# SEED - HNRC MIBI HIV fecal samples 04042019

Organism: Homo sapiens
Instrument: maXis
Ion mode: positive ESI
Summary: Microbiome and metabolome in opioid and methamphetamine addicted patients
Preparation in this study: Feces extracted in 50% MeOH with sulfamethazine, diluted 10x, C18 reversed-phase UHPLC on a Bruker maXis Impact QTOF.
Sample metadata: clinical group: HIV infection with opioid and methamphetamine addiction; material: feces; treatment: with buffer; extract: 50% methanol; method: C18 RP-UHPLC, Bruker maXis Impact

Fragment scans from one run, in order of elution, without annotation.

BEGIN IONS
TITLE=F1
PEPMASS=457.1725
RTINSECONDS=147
72.0829 7
84.0429 5
98.0230 5
120.0822 11
156.0751 5
166.0867 18
186.0917 5
201.1206 4
203.0643 5
217.1042 6
230.0769 12
261.1309 6
277.1194 6
281.0712 7
301.1127 4
305.1543 12
307.0819 19
317.1105 6
325.0901 19
326.0997 5
349.1842 55
350.1822 12
351.1131 8
369.1170 9
370.1220 6
413.1445 8
457.1716 100
END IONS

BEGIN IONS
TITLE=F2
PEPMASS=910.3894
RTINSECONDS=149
202.0826 10
239.1047 9
243.1080 9
276.1357 6
277.1225 6
294.1423 9
299.0982 7
317.1114 10
374.1457 6
391.1608 7
408.1905 12
416.1773 10
485.2043 9
503.2095 11
518.1967 10
572.2278 7
581.2248 7
582.2157 9
583.2076 8
599.2463 8
600.2226 13
617.2505 22
634.2751 9
700.2967 6
710.2802 6
727.2996 8
728.2885 25
729.2825 11
745.3116 17
746.3012 9
875.3540 6
876.3275 6
892.3817 7
893.3678 24
894.3625 7
910.3878 100
END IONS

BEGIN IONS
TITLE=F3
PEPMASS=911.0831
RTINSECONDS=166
101.0707 30
129.1017 48
136.0764 28
165.0538 35
182.0812 100
203.1015 13
216.0966 20
244.0937 18
258.1084 33
259.1067 14
283.1288 52
286.1023 13
301.1173 23
331.1616 15
343.1974 18
414.1969 14
417.2000 13
528.2736 26
557.7789 18
613.2927 20
614.2914 16
641.3629 56
642.3668 21
686.3309 22
686.8221 17
700.3140 25
701.3177 13
721.3332 13
730.3469 13
769.4213 45
770.4302 20
770.8738 17
804.3390 16
815.3477 23
856.4490 15
857.4635 14
END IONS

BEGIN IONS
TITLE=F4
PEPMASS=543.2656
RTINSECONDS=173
70.0656 16
72.0806 4
110.0712 33
129.1011 3
136.0767 2
138.0657 3
153.0212 2
166.0604 3
171.1482 2
182.0805 4
187.0706 3
195.0875 12
215.1375 3
223.0806 2
233.1282 3
237.1342 4
279.1333 100
280.1376 15
281.1409 2
302.0972 4
306.1211 5
324.1298 9
325.1357 2
336.2021 18
337.2038 5
373.1321 3
393.2224 4
439.1565 20
440.1588 5
472.2093 2
482.1985 4
510.1965 13
511.1953 3
522.2643 4
523.2748 2
538.2244 3
END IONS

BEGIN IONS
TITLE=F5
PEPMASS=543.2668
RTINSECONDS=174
70.0658 15
72.0810 4
110.0708 43
111.0737 3
129.1021 3
136.0724 2
166.0605 4
167.0928 3
182.0801 5
185.1655 2
195.0872 12
215.1389 3
223.0819 2
233.1298 3
237.1335 7
265.1277 3
279.1335 100
280.1365 19
302.0975 3
306.1214 4
318.1898 5
322.1518 3
324.1302 9
336.2033 22
337.2072 5
373.1356 2
393.2252 4
421.1469 2
439.1570 25
440.1600 5
482.1994 7
492.1826 3
510.1944 14
511.1966 4
522.2676 4
538.2271 4
END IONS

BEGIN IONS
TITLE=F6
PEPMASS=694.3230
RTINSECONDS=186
70.0662 3
86.0960 2
104.0522 7
127.0870 3
136.0748 2
141.1029 24
142.1022 2
169.0965 72
170.0992 9
175.0884 6
182.0801 6
186.1234 26
187.1289 3
203.0842 9
204.0879 2
214.1191 19
265.1208 3
272.1443 3
300.1362 32
301.1380 8
302.1349 2
311.1729 6
313.1223 33
314.1247 8
318.1487 4
365.1865 3
382.2104 5
384.1567 3
435.2016 2
463.2062 3
481.2109 100
482.2138 26
483.2159 10
513.2489 5
580.2812 3
694.3239 4
END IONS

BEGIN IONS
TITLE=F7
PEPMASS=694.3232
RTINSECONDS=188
70.0649 7
84.0833 6
86.0969 4
104.0535 11
127.0871 5
141.1030 23
169.0965 100
170.1011 9
175.0871 6
182.0833 4
186.1231 28
187.1049 3
187.1255 5
201.1287 3
203.0859 10
214.1201 26
272.1476 5
282.1345 3
300.1367 46
313.1203 40
314.1234 11
318.1514 3
382.2072 5
384.1534 5
385.1627 4
437.2504 5
481.2104 100
482.2134 33
483.2106 14
484.2134 4
513.2468 7
569.3166 6
677.3028 79
678.3079 19
679.3049 9
694.3188 5
END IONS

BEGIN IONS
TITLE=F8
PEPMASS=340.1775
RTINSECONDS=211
89.0592 88
121.0618 32
133.0861 100
323.1198 28
340.1742 100
END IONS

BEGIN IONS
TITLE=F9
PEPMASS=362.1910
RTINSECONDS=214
89.0600 46
120.0813 6
121.0808 3
129.1011 5
133.0864 43
134.0904 6
173.1281 4
177.1116 30
189.0434 4
199.0938 6
217.0974 3
221.1389 6
287.1439 4
337.6696 5
359.6823 10
362.1919 100
END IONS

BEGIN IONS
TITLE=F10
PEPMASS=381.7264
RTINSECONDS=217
73.0292 10
80.0532 5
87.0451 13
89.0600 100
90.0630 8
102.0667 10
124.0795 4
131.0706 5
133.0852 86
134.0890 7
144.0766 16
177.1111 50
178.1137 5
207.0545 6
217.1050 4
218.0977 4
221.1375 10
233.0699 12
240.1104 6
251.0805 6
277.0971 8
321.1268 4
331.1716 6
347.1688 5
359.1832 7
359.6835 4
365.1443 4
END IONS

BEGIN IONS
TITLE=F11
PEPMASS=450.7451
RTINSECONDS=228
89.0596 21
131.0690 2
133.0850 27
134.0889 4
144.0762 10
166.0891 3
177.1119 16
178.1135 2
199.0951 1
221.1385 5
243.1195 1
265.1628 1
287.1439 1
331.1729 2
347.1712 1
375.1957 2
391.1942 1
419.2266 2
435.2261 1
447.7383 6
448.2368 3
449.2288 1
450.7448 100
END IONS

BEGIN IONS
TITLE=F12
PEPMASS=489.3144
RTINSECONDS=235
73.0297 4
80.0544 8
87.0453 4
89.0597 73
90.0620 7
102.0679 16
120.0778 4
124.0808 5
131.0692 9
133.0851 100
134.0887 4
144.0765 26
146.0944 5
155.0989 4
166.0895 10
175.0948 4
177.1111 54
178.1137 4
188.1024 4
218.0978 3
221.1366 16
239.1494 3
262.1238 3
265.1633 5
305.1603 5
309.1889 3
331.1696 3
419.2273 3
463.2516 3
479.2490 3
481.2685 4
END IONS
